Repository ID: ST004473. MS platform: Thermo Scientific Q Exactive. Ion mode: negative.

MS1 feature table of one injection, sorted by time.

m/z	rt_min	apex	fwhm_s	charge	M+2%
91.030	17.09	5.8e4	3	-	-
130.061	17.10	8.5e4	5	-	-
372.971	17.10	8.4e4	44	-	-
97.006	17.12	1.2e5	6	-	-
141.080	17.12	5.0e4	4	-	-
119.085	17.12	4.0e4	6	-	-
95.980	17.15	4.3e5	256	-	-
96.933	17.15	1.2e5	6	-	-
300.870	17.15	4.7e4	67	-	-
94.945	17.15	4.0e4	33	-	-
235.954	17.15	3.1e5	92	-	-
91.030	17.15	5.2e4	4	-	-
156.998	17.16	4.9e5	253	-	-
140.962	17.16	1.6e5	6	-	-
154.947	17.16	1.4e5	10	-	-
83.025	17.17	3.8e5	54	-	-
97.006	17.17	1.2e5	8	-	-
130.061	17.17	6.8e4	4	-	-
91.030	17.17	6.4e4	6	-	-
107.025	17.17	5.4e4	7	-	-
96.977	17.18	2.6e5	68	-	-
154.940	17.18	1.7e5	8	-	-
94.951	17.18	1.3e5	5	-	-
95.016	17.18	3.9e4	6	-	-
96.939	17.18	3.9e5	12	-	-
156.001	17.19	7.1e5	255	-	-
120.035	17.19	4.2e5	23	-	-
157.994	17.19	3.8e4	20	-	-
122.033	17.19	2.2e5	2	-	-
97.000	17.21	3.7e5	1	-	-
96.940	17.21	3.3e5	2	-	-
140.965	17.21	2.2e5	4	-	-
118.994	17.21	1.2e5	3	-	-
130.061	17.21	8.3e4	1	-	-
103.040	17.22	2.5e5	10	-	-
154.929	17.22	4.6e4	5	-	-
155.077	17.23	4.3e4	13	-	-
141.072	17.23	2.0e5	4	-	-
154.947	17.23	1.4e5	4	-	-
156.991	17.24	8.3e5	66	-	-
78.937	17.24	6.4e4	2	-	-
146.966	17.25	1.7e5	5	-	-
120.987	17.25	4.3e4	33	-	-
96.939	17.25	3.9e5	4	-	-
140.963	17.25	2.8e5	3	-	-
103.040	17.25	2.4e5	5	-	-
118.993	17.25	1.5e5	3	-	-
143.991	17.25	7.3e4	27	-	-
158.989	17.25	5.6e4	22	-	-
136.052	17.25	5.0e4	8	-	-
278.001	17.26	4.8e4	68	-	-
95.016	17.26	3.8e4	10	-	-
214.940	17.26	4.2e4	7	-	-
172.958	17.27	6.5e5	98	-	-
118.952	17.27	5.2e4	45	-	-
121.072	17.27	3.9e4	5	-	-
156.005	17.27	3.2e5	133	-	-
130.061	17.27	7.5e4	2	-	-
116.043	17.27	6.1e4	146	-	-
97.000	17.28	3.9e5	6	-	-
155.063	17.28	1.6e5	4	-	-
154.947	17.28	1.5e5	8	-	-
140.954	17.28	9.6e4	12	-	-
299.006	17.28	4.5e4	48	-	-
240.947	17.29	4.6e4	15	-	-
141.070	17.30	3.1e5	4	-	-
119.076	17.30	1.5e5	4	-	-
95.010	17.30	1.2e5	4	-	-
78.981	17.30	6.3e4	5	-	-
162.960	17.30	4.3e4	17	-	-
180.952	17.30	4.1e4	38	-	-
99.038	17.30	3.9e4	8	-	-
313.931	17.30	3.8e4	45	-	-
134.973	17.30	6.3e4	24	-	-
120.035	17.31	4.1e5	4	-	-
97.001	17.31	3.7e5	7	-	-
141.082	17.31	7.9e4	10	-	-
130.061	17.31	7.2e4	2	-	-
100.010	17.31	5.9e4	33	-	-
91.030	17.31	4.9e4	7	-	-
144.975	17.32	1.3e5	44	-	-
119.085	17.32	4.3e4	14	-	-
142.996	17.32	5.1e5	51	-	-
96.940	17.32	3.9e5	4	-	-
223.020	17.32	3.3e5	30	-	-
176.984	17.32	2.8e5	54	-	-
282.958	17.32	1.4e5	34	-	-
260.892	17.32	6.8e4	37	-	-
246.981	17.32	5.9e4	17	-	-
78.982	17.32	5.2e4	4	-	-
358.870	17.32	5.0e4	40	-	-
74.024	17.32	4.1e4	22	-	-
181.009	17.33	3.6e5	32	-	-
100.986	17.33	2.0e5	11	-	-
364.961	17.33	5.3e4	23	-	-
200.955	17.33	7.0e4	25	-	-
320.914	17.33	6.1e4	28	-	-
140.964	17.34	3.2e5	7	1	-
154.941	17.34	1.7e5	5	-	-
118.994	17.34	1.4e5	7	-	-
121.039	17.34	1.2e5	309	-	-
204.971	17.34	7.9e4	20	-	-
260.976	17.35	3.3e5	49	-	-
380.935	17.35	4.6e4	21	-	-
83.025	17.35	3.1e5	4	-	-
122.033	17.35	2.4e5	1	-	-
141.080	17.35	9.2e4	18	-	-
130.061	17.35	6.9e4	3	-	-
127.001	17.36	1.3e5	41	-	-
77.015	17.36	4.5e4	14	-	-
173.957	17.37	7.8e4	86	-	-
122.033	17.38	2.0e5	3	-	-
232.979	17.38	1.8e5	92	-	-
154.940	17.38	1.7e5	3	-	-
94.951	17.38	1.2e5	7	-	-
78.937	17.38	6.5e4	7	-	-
120.987	17.38	3.9e4	6	-	-
141.070	17.40	2.9e5	2	-	-
154.947	17.40	1.3e5	3	-	-
97.000	17.40	4.1e5	3	-	-
96.938	17.40	1.7e5	3	-	-
155.063	17.40	1.7e5	3	1	11
95.010	17.40	1.2e5	3	-	-
78.981	17.40	6.8e4	3	-	-
119.076	17.41	1.4e5	3	-	-
141.071	17.41	2.8e5	3	-	-
130.061	17.42	7.2e4	5	-	-
179.976	17.42	5.8e4	40	-	-
119.077	17.43	1.3e5	3	-	-
113.024	17.43	1.0e5	3	-	-
103.040	17.43	2.5e5	7	-	-
91.030	17.43	4.7e4	6	-	-
140.964	17.44	2.9e5	6	1	-
154.940	17.44	1.7e5	6	-	-
78.936	17.44	6.8e4	8	-	-
141.069	17.44	2.6e5	1	-	-
140.953	17.45	8.4e4	29	-	-
77.015	17.45	4.7e4	15	-	-
96.939	17.47	4.1e5	3	-	-
118.994	17.47	1.4e5	6	-	-
94.951	17.47	1.2e5	6	-	-
91.030	17.48	5.4e4	3	-	-
120.987	17.48	4.3e4	7	-	-
97.000	17.49	4.1e5	2	-	-
141.070	17.49	2.6e5	2	-	-
154.947	17.49	1.2e5	2	-	-
140.965	17.50	2.3e5	2	-	-
113.024	17.50	1.0e5	7	-	-
130.061	17.50	6.6e4	5	-	-
78.937	17.50	6.1e4	2	-	-
96.939	17.51	4.1e5	2	-	-
120.035	17.51	4.0e5	12	-	-
97.006	17.51	1.3e5	16	-	-
119.085	17.51	4.5e4	4	-	-
76.970	17.52	3.3e5	16	-	-
103.040	17.52	2.5e5	4	-	-
118.993	17.52	1.5e5	2	-	-
94.951	17.52	1.3e5	2	-	-
91.030	17.52	4.0e4	1	-	-
122.033	17.52	2.7e5	32	1	-
96.934	17.53	1.1e5	5	-	-
140.954	17.53	6.8e4	5	-	-
154.930	17.53	5.0e4	4	-	-
96.940	17.54	3.7e5	2	-	-
140.964	17.54	2.4e5	1	-	-
154.941	17.54	1.6e5	1	-	-
118.994	17.54	1.3e5	1	-	-
94.952	17.54	1.2e5	1	-	-
78.937	17.54	7.0e4	3	-	-
78.982	17.54	6.2e4	4	-	-
103.040	17.54	2.5e5	2	-	-
120.987	17.54	3.8e4	2	-	-
74.024	17.55	4.2e4	11	-	-
76.970	17.56	3.0e5	2	-	-
96.933	17.56	1.2e5	5	-	-
91.030	17.56	6.5e4	5	-	-
118.986	17.57	3.9e4	9	-	-
120.035	17.57	4.3e5	4	-	-
103.040	17.57	2.7e5	2	-	-
76.970	17.58	3.0e5	4	-	-
130.061	17.58	8.1e4	5	-	-
141.070	17.58	2.4e5	4	-	-
155.063	17.58	1.6e5	4	-	-
119.076	17.58	1.5e5	4	-	-
95.010	17.58	1.2e5	7	-	-
78.981	17.58	7.4e4	8	-	-
418.891	17.60	4.0e4	26	-	-
154.947	17.61	1.4e5	6	-	-
136.052	17.61	4.1e4	23	-	-
97.005	17.61	1.2e5	4	-	-
167.983	17.63	5.5e4	95	-	-
91.030	17.63	4.7e4	2	-	-
130.061	17.64	7.2e4	1	-	-
140.954	17.64	6.6e4	8	-	-
96.934	17.64	1.3e5	8	-	-
76.970	17.65	3.0e5	2	-	-
154.947	17.65	1.2e5	3	-	-
120.035	17.66	4.4e5	9	-	-
96.939	17.66	4.3e5	2	-	-
103.040	17.66	2.4e5	5	-	-
238.910	17.67	5.3e4	50	-	-
130.061	17.68	8.1e4	2	-	-
141.081	17.68	6.7e4	9	-	-
91.030	17.68	4.7e4	3	-	-
119.084	17.68	4.2e4	6	-	-
97.001	17.69	3.8e5	1	-	-
76.970	17.69	3.1e5	3	-	-
97.006	17.69	1.3e5	2	-	-
95.011	17.69	1.0e5	9	-	-
138.020	17.69	2.0e5	224	-	-
96.938	17.70	3.5e5	2	-	-
140.962	17.70	1.9e5	3	-	-
136.962	17.70	4.2e4	47	-	-
154.929	17.70	5.2e4	2	-	-
130.061	17.71	8.2e4	2	-	-
155.075	17.71	4.5e4	7	-	-
178.884	17.72	3.8e4	27	-	-
96.933	17.74	1.3e5	2	-	-
140.953	17.74	6.4e4	5	-	-
118.986	17.74	4.0e4	7	-	-
130.061	17.74	6.0e4	1	-	-
96.939	17.75	4.6e5	4	-	-
76.970	17.75	2.9e5	2	-	-
141.071	17.76	2.3e5	11	-	-
155.064	17.76	1.6e5	7	-	-
119.077	17.76	1.4e5	7	-	-
78.982	17.76	7.3e4	7	-	-
130.061	17.76	6.8e4	2	-	-
140.954	17.77	6.3e4	4	-	-
96.940	17.78	3.6e5	2	-	-
76.970	17.78	2.9e5	2	-	-
103.040	17.78	2.6e5	7	-	-
356.862	17.78	5.1e4	29	-	-
83.025	17.79	3.4e5	25	-	-
97.006	17.79	1.3e5	3	-	-
141.081	17.79	6.7e4	10	-	-
91.030	17.79	6.1e4	4	-	-
155.075	17.79	4.8e4	7	-	-
119.084	17.79	4.3e4	8	-	-
136.051	17.79	5.9e4	6	-	-
154.947	17.80	1.3e5	7	-	-
130.060	17.80	6.1e4	1	-	-
118.986	17.81	4.1e4	3	-	-
96.939	17.81	4.6e5	3	-	-
140.963	17.81	2.2e5	4	-	-
154.940	17.81	1.6e5	4	-	-
118.994	17.81	1.5e5	8	-	-
94.951	17.81	1.1e5	7	-	-
78.936	17.81	7.3e4	9	-	-
120.987	17.81	4.3e4	5	-	-
130.061	17.82	7.8e4	1	-	-
136.991	17.83	1.9e5	20	-	-
78.981	17.83	7.6e4	9	-	-
143.108	17.83	2.4e5	8	-	-
141.070	17.83	2.1e5	6	-	-
155.063	17.83	1.7e5	6	-	-
95.010	17.83	1.2e5	6	-	-
168.980	17.83	4.2e4	103	-	-
252.924	17.84	2.6e5	29	-	-
312.891	17.84	5.4e4	18	-	-
96.933	17.84	1.3e5	5	-	-
140.952	17.84	6.2e4	6	-	-
91.030	17.84	6.1e4	3	-	-
97.006	17.85	1.3e5	4	-	-
76.970	17.87	3.2e5	6	-	-
141.082	17.87	5.6e4	4	-	-
97.006	17.88	1.3e5	2	-	-
96.934	17.88	1.0e5	3	-	-
96.939	17.88	4.5e5	6	-	-
111.009	17.88	1.6e5	136	-	-
352.850	17.88	7.3e4	25	-	-
155.075	17.88	4.9e4	5	-	-
119.084	17.88	4.3e4	5	-	-
130.061	17.89	7.6e4	4	-	-
97.000	17.89	4.4e5	5	-	-
96.977	17.89	2.3e5	12	-	-
118.985	17.89	4.3e4	10	-	-
280.910	17.89	4.2e4	29	-	-
334.880	17.90	5.0e4	18	-	-
270.926	17.90	4.5e4	13	-	-
96.938	17.91	3.6e5	4	-	-
96.940	17.91	2.7e5	3	-	-
95.976	17.91	7.4e4	28	-	-
76.970	17.92	2.9e5	3	-	-
292.924	17.92	1.4e5	24	-	-
94.952	17.92	1.1e5	2	-	-
78.937	17.92	6.4e4	4	-	-
272.924	17.92	4.7e4	21	-	-
98.974	17.92	2.6e5	37	-	-
96.933	17.93	1.4e5	2	-	-
140.953	17.93	5.9e4	5	-	-
154.928	17.93	5.9e4	3	-	-
140.964	17.94	2.0e5	6	-	-
154.939	17.94	1.5e5	3	-	-
118.993	17.94	1.3e5	3	-	-
77.015	17.94	4.4e4	13	-	-
270.935	17.94	4.3e4	14	-	-
98.956	17.94	3.8e4	13	-	-
254.913	17.95	3.9e5	24	-	-
96.940	17.95	3.8e5	1	-	-
274.872	17.95	2.8e5	28	-	-
122.033	17.95	2.7e5	3	-	-
234.914	17.95	1.2e5	26	-	-
294.994	17.95	1.2e5	28	-	-
372.971	17.95	8.3e4	26	-	-
348.912	17.95	6.2e4	14	-	-
275.872	17.95	5.6e4	21	-	-
